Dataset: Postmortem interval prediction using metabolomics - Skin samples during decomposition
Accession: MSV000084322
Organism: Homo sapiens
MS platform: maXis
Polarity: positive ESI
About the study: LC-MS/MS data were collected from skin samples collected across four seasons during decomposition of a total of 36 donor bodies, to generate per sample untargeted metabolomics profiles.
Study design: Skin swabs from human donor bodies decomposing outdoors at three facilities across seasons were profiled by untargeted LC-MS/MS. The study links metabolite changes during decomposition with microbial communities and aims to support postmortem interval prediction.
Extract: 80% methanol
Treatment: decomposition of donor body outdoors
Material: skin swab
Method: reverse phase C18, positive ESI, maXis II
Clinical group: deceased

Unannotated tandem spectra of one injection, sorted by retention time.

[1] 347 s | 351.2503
#Product m/z|I(rel)
91.0508|19
93.0667|18
119.0798|23
123.0075|52
152.1025|18
160.0403|20
167.0674|26
177.0983|28
179.0314|21
181.0788|31
183.1165|26
193.1247|19
193.1649|27
195.0664|22
207.1736|24
211.0730|29
227.1453|19
234.1603|18
237.1173|32
238.1176|22
239.1198|19
242.2113|18
243.1978|18
257.1325|19
267.0553|18
275.2122|25
278.2132|28
305.0015|17
307.2264|18
313.1854|26
315.1783|25
323.2256|20
335.2563|18
349.1906|100
349.2324|31
349.2580|41

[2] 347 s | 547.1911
#Product m/z|I(rel)
123.1212|3
135.0763|3
139.1136|3
175.1007|3
193.1580|3
211.1259|3
215.1232|3
215.1788|3
222.1140|3
223.0988|2
229.1373|3
233.0804|19
234.0767|3
237.2184|3
247.1389|4
255.1806|5
255.2334|3
261.1075|8
270.2325|3
285.0813|3
319.2240|4
333.1963|4
334.1924|3
337.0377|9
337.1035|100
338.1097|15
339.1040|3
351.1875|3
355.2372|3
376.3070|3
449.3076|3
511.4225|2
544.3154|4
544.3407|4
545.2611|4
545.3610|7

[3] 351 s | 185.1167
#Product m/z|I(rel)
109.0608|5
123.0601|7
144.1313|9
163.1133|6
167.0952|9
185.1143|100

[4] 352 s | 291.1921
#Product m/z|I(rel)
105.0705|7
111.0776|4
123.0847|3
125.0536|2
135.0832|2
149.0923|4
153.0726|2
171.0964|2
175.1120|3
185.1313|4
187.0950|2
191.1483|3
209.0389|2
209.1110|2
215.1816|2
229.1624|2
233.1363|3
235.1148|2
237.1411|4
241.1963|2
251.2004|2
254.2176|3
255.1930|2
255.2260|2
259.1837|3
261.1737|2
262.1906|2
273.1630|2
275.0721|2
275.1771|4
275.2031|4
286.0935|3
289.1499|2
291.1920|100

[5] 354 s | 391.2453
#Product m/z|I(rel)
97.0961|64
99.0830|62
106.0588|46
132.1036|66
141.1244|55
149.0090|52
153.1278|57
163.1007|76
173.1232|52
180.1353|75
185.0164|91
189.0921|53
195.0995|54
198.1499|60
199.2165|49
229.1416|59
243.1390|64
250.1796|60
274.1145|67
275.1725|54
285.1100|49
300.2643|48
303.1677|62
305.1602|63
306.1437|57
333.1241|60
333.1439|69
333.1962|100
334.1665|76
335.1874|55
352.1719|80
374.2501|53
374.3024|57
389.2259|53
389.2770|53
389.3159|66

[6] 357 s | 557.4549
#Product m/z|I(rel)
109.1034|12
123.0846|12
125.0970|9
139.0694|9
143.1045|11
147.1187|10
173.0947|17
175.1218|13
175.1466|11
181.1170|14
185.1026|11
189.1109|16
193.0186|10
211.1342|10
212.1652|15
226.1476|9
227.1267|11
230.1436|15
259.2036|11
261.1038|26
277.2160|22
293.2093|22
295.2296|28
319.2457|9
327.2223|9
365.1067|10
429.2542|9
437.2978|12
521.4355|16
538.3659|9
539.4493|23
540.4512|14
554.3745|9
555.2946|9
555.4311|13
557.4489|100

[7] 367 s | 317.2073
#Product m/z|I(rel)
83.0869|1
95.0809|1
105.0387|3
142.1360|1
149.0603|15
150.0598|3
151.0521|1
165.1294|1
201.9921|1
289.2206|1
297.2121|1
317.2065|100

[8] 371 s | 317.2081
#Product m/z|I(rel)
95.0851|1
97.1025|1
101.0496|1
105.0347|2
109.0989|1
147.1051|1
149.0041|1
149.0571|24
150.0636|3
151.0706|1
161.1214|1
175.1563|1
181.1632|1
187.1265|2
193.1542|1
197.0476|1
202.1366|1
209.1590|1
223.1656|1
245.2152|1
252.2443|1
255.1281|1
257.2253|1
259.0948|1
261.1018|1
264.2405|1
269.2466|2
270.2528|1
271.1180|1
279.2255|2
281.2500|1
287.1367|1
297.2385|1
298.1964|1
298.2499|1
317.2070|100

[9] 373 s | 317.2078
#Product m/z|I(rel)
85.0697|2
94.0650|2
95.0878|7
105.0335|5
111.1213|2
123.1197|2
137.1344|2
145.0857|2
146.1038|2
146.8153|2
147.1244|2
149.0166|3
149.0600|54
150.0625|11
151.0957|2
166.1457|2
173.1238|2
179.1362|3
179.1782|3
182.1648|2
184.1095|2
187.1355|3
196.1405|2
199.1741|2
201.1541|3
207.1780|2
213.1250|2
213.1445|2
245.2223|2
261.1000|3
261.2148|3
279.2379|4
280.2352|3
298.2543|2
315.2744|2
317.2074|100

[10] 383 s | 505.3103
#Product m/z|I(rel)
99.1183|3
121.0655|3
133.0863|4
143.0667|3
149.0663|3
167.1070|3
179.1073|4
191.1115|3
193.1228|4
211.0908|23
211.1267|5
212.0934|5
217.1270|3
221.1438|5
223.0894|3
225.1250|3
242.0967|3
243.1517|3
263.1336|4
275.2039|3
278.2107|3
279.2276|3
299.1923|3
317.1668|4
317.2084|13
318.2146|4
319.1992|4
333.2212|3
345.2376|3
461.2666|3
486.3597|5
502.3102|4
503.2550|3
503.3036|10
503.3710|5
505.3094|100

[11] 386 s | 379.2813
#Product m/z|I(rel)
93.0654|1
113.9978|1
125.0878|1
125.1355|1
135.0840|1
151.0884|1
163.0824|1
172.1199|1
173.1207|1
177.1072|1
195.1203|1
205.1529|1
208.2035|1
213.0891|1
237.1820|1
263.1612|1
263.1839|1
291.2504|1
296.1334|1
301.2147|1
307.2014|1
317.2088|1
333.2092|1
336.2322|1
338.2781|1
343.0962|1
355.2017|1
359.2685|1
363.2525|1
363.3013|1
363.3292|1
375.9369|1
377.1630|1
377.2711|2
377.3117|3
379.2816|100

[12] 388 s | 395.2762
#Product m/z|I(rel)
121.0589|1
133.0775|1
139.0400|2
153.0503|2
175.1261|2
185.1161|2
209.1872|1
210.1161|5
267.1590|2
268.1645|1
271.1588|3
278.1450|1
279.1566|60
280.1330|1
280.1623|5
281.1660|3
283.0973|1
293.1724|6
307.1971|1
355.1916|2
376.2672|2
377.2551|6
377.3213|4
378.2706|2
393.2322|1
393.2678|2
393.3169|1
395.2739|100

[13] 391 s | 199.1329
#Product m/z|I(rel)
87.0466|21
95.0785|20
141.0896|3
143.1070|14
159.0953|11
164.1202|7
164.1484|13
181.1596|14
183.1321|9
199.1333|100

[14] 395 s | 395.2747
#Product m/z|I(rel)
85.0485|5
89.0609|4
93.0578|4
97.1025|8
133.0501|4
140.0501|4
151.1480|4
153.0514|5
171.1367|5
172.0397|5
175.1503|7
191.1778|4
195.1210|5
196.1242|7
199.1444|4
221.0951|4
239.0799|5
253.1640|5
265.1370|100
266.1420|13
267.1386|4
269.2185|4
277.1947|4
279.1692|4
293.2081|7
295.2025|5
296.2228|4
311.2554|6
320.2411|6
369.2409|4
375.2761|4
377.2522|9
377.3293|69
378.3146|14
379.3368|6
395.2729|64

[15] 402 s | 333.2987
#Product m/z|I(rel)
83.0847|5
85.1043|5
89.0433|8
89.0627|11
99.1231|7
105.0375|5
107.0685|5
113.0945|8
114.9009|7
123.1116|4
127.1426|10
128.1622|8
133.0916|11
141.1648|5
143.1779|4
149.0454|14
149.0641|15
150.0199|8
151.0482|6
151.0960|100
152.1078|5
153.1023|5
175.1167|6
183.1383|6
183.2021|7
221.2261|4
229.1372|6
263.1634|3
315.1094|5
315.2160|5
316.2496|4

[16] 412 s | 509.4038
#Product m/z|I(rel)
88.1116|20
89.0551|17
133.0860|69
134.0881|12
135.1056|14
175.1072|10
177.1105|33
183.2040|26
189.1113|13
213.1482|10
215.1292|11
226.0720|11
239.1678|13
245.1452|12
268.1694|12
271.2299|10
271.2619|20
277.2051|14
277.2297|14
283.1808|13
295.2182|10
301.2089|14
309.1841|11
315.2767|33
327.1980|98
328.1368|12
328.1996|12
335.2523|15
339.1823|12
357.2486|11
466.3844|11
473.3368|10
489.3011|10
491.3677|11
507.3260|40
509.3975|100

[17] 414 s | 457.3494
#Product m/z|I(rel)
95.0836|2
109.1031|3
126.0959|2
145.0641|2
168.1176|2
176.1182|3
179.1476|3
185.1240|2
186.1127|2
189.1037|2
189.1711|3
192.1742|2
203.1133|3
209.0577|2
213.1481|4
216.1430|2
226.1119|3
229.1575|6
231.1825|3
231.2115|3
239.2869|3
247.1646|3
250.1681|3
252.2421|3
262.1957|2
265.1244|3
283.1500|3
293.2150|2
351.7076|2
422.3356|3
437.2670|2
439.3407|3
455.2928|6
455.3221|4
455.3669|7
457.3437|100

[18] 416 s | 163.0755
#Product m/z|I(rel)
105.0334|28
105.1071|5
106.0433|11
163.0716|100

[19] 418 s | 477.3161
#Product m/z|I(rel)
159.0260|5
167.0706|10
168.9939|6
181.0838|7
183.0978|19
187.0203|22
195.0989|5
197.0525|6
197.0785|21
215.0150|17
243.0864|4
247.1255|7
261.1575|5
271.0792|26
272.0767|5
283.1752|6
293.2155|4
299.1535|10
317.1951|5
319.2151|4
327.1450|5
328.1344|5
333.2056|6
335.1509|4
335.2222|43
336.1854|4
351.1528|4
351.1808|6
365.1560|4
365.1859|10
390.2369|5
417.2931|6
460.2962|4
475.2341|6
475.3076|13
477.3195|100

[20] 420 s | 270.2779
#Product m/z|I(rel)
81.0705|1
83.0385|1
93.0641|1
95.0682|1
95.0854|1
96.0828|1
97.0740|1
109.1001|1
111.0827|1
113.1295|1
117.0856|2
119.0916|1
139.0707|1
139.1412|1
167.1420|1
171.1435|1
173.1402|1
192.0760|2
200.0689|1
200.1266|1
200.1725|4
200.1992|6
211.1607|2
211.2059|14
212.1849|2
212.2077|3
213.1786|1
219.2080|4
224.2076|1
226.2576|1
229.2144|34
230.2178|8
237.2203|4
247.2285|5
248.2334|4
270.2785|100

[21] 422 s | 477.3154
#Product m/z|I(rel)
123.0820|8
137.1443|3
159.0932|3
167.0707|5
175.1120|4
183.0546|5
183.0959|19
184.1055|7
185.1314|3
205.1147|3
219.1313|3
221.1404|4
229.2027|3
247.1302|31
248.1283|12
249.1419|32
250.1471|3
263.1351|3
273.1443|3
277.2069|4
283.1840|6
317.2088|13
318.2131|4
319.1605|3
335.2218|86
336.2214|23
337.2333|4
350.1851|3
379.2403|3
399.2889|3
417.2939|8
457.3407|3
459.3267|3
474.3350|4
475.2858|6
477.3171|100

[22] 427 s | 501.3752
#Product m/z|I(rel)
91.0556|2
96.0531|2
99.0852|2
100.0826|2
107.0473|2
107.0862|2
111.0757|2
139.0780|2
139.1478|3
143.1101|2
157.1242|2
185.0850|2
189.0953|3
194.1259|2
205.1563|3
217.1995|2
229.1355|3
241.2271|3
261.1116|3
294.2127|2
295.2322|2
304.1853|2
305.1555|2
308.2169|2
314.0604|2
327.2280|3
409.9459|2
442.3752|2
467.3336|2
481.4290|2
482.3365|2
498.3589|2
499.2956|3
499.3412|5
499.3872|3
501.3691|100

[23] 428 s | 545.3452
#Product m/z|I(rel)
81.0249|3
83.0707|2
149.0555|2
169.1090|3
193.1215|4
211.1287|2
212.1343|2
215.1290|4
219.0318|3
229.1442|8
231.1115|2
233.0779|6
239.0871|3
253.1955|3
261.1129|3
269.0902|3
277.2066|2
298.2741|2
311.1888|2
317.2141|2
319.2241|2
321.2808|4
329.2105|3
334.2213|2
337.1075|18
338.1155|3
397.3008|3
491.3410|2
500.1897|2
509.3760|2
518.0090|2
542.3485|2
543.2776|3
543.3270|3
543.3504|4
545.3439|100

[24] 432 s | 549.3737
#Product m/z|I(rel)
166.1267|4
193.1201|3
195.1297|4
213.1502|4
233.0729|9
234.1955|3
237.1560|3
240.1999|3
241.1760|3
250.1135|3
251.1237|4
253.0706|3
267.1909|3
271.1610|5
277.2143|5
295.2322|9
319.2223|9
319.2470|4
321.2214|4
335.2531|4
337.1008|21
338.1008|8
344.2317|3
405.2561|5
419.2336|3
421.2347|3
435.2769|3
531.3697|12
532.3517|4
533.3314|3
546.2828|4
546.3487|14
546.3951|10
547.2949|10
547.3607|22
549.3754|100

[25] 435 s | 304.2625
#Product m/z|I(rel)
91.0893|15
93.0678|8
135.0803|6
145.0825|16
146.0442|10
151.1472|8
161.0898|8
163.0744|9
163.1017|13
201.1478|7
203.1331|6
205.1857|11
221.1600|9
248.1687|5
269.2349|7
280.0020|9
287.1725|10
287.2290|11
288.9598|5
304.2590|100

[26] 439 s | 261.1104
#Product m/z|I(rel)
81.0629|2
93.0655|2
97.0706|1
111.1190|2
113.1023|1
123.1189|1
127.1103|1
129.0123|1
135.0907|1
161.1299|1
163.1501|1
165.1461|1
173.0445|1
182.0794|1
225.1458|1
242.2256|2
243.1989|1
245.1857|1
245.2265|2
261.1098|100

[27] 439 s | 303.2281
#Product m/z|I(rel)
145.0432|17
145.0801|100
149.0945|19
162.0147|17
178.1405|22
201.1526|17
247.1564|34
266.2518|20
287.2357|12
301.1550|23

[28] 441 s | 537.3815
#Product m/z|I(rel)
88.0438|18
165.0804|17
167.1152|20
181.0989|16
207.1338|36
209.1208|26
221.1219|15
225.1125|20
233.0648|17
255.2271|21
263.2101|22
268.1678|16
275.1716|16
279.1557|75
279.2341|24
280.1591|21
293.2087|21
309.2029|19
311.2722|18
325.2012|25
335.2070|16
335.2529|18
367.2623|16
369.2227|54
377.2625|23
425.2982|15
475.3301|15
503.4226|16
518.3130|20
519.4152|15
534.3696|25
535.2889|18
535.3228|26
535.3679|65
535.3957|42
537.3772|100

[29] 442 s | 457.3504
#Product m/z|I(rel)
97.0683|7
125.1394|7
135.0864|6
157.0878|5
161.0785|6
181.0819|14
184.0912|5
185.0739|6
193.1265|6
201.1680|5
202.1105|6
204.1794|6
212.7794|5
213.1462|14
214.1505|9
223.1399|5
226.1974|5
233.1213|7
251.1666|5
258.1625|5
263.1333|5
277.2288|5
279.2254|6
280.2043|7
283.1397|5
285.2392|5
356.2754|5
402.3562|6
403.3290|5
437.3361|6
441.3788|5
442.3495|6
455.2401|9
455.3651|6
455.4221|5
457.3489|100

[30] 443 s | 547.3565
#Product m/z|I(rel)
87.0455|2
109.1015|2
111.0806|2
151.1126|2
173.1255|2
179.1457|2
207.0983|3
211.0948|2
224.1638|2
233.0766|7
234.1824|2
237.1576|2
239.0864|2
253.2054|1
265.1426|2
269.1906|2
277.2163|2
284.0563|2
293.2016|1
299.2295|2
305.1552|2
319.2117|2
335.2664|2
337.1039|9
338.1018|3
338.2818|2
413.2716|2
422.2678|1
433.2639|2
529.3726|2
531.3638|1
544.3535|2
545.2496|1
545.3360|8
545.3975|9
547.3565|100
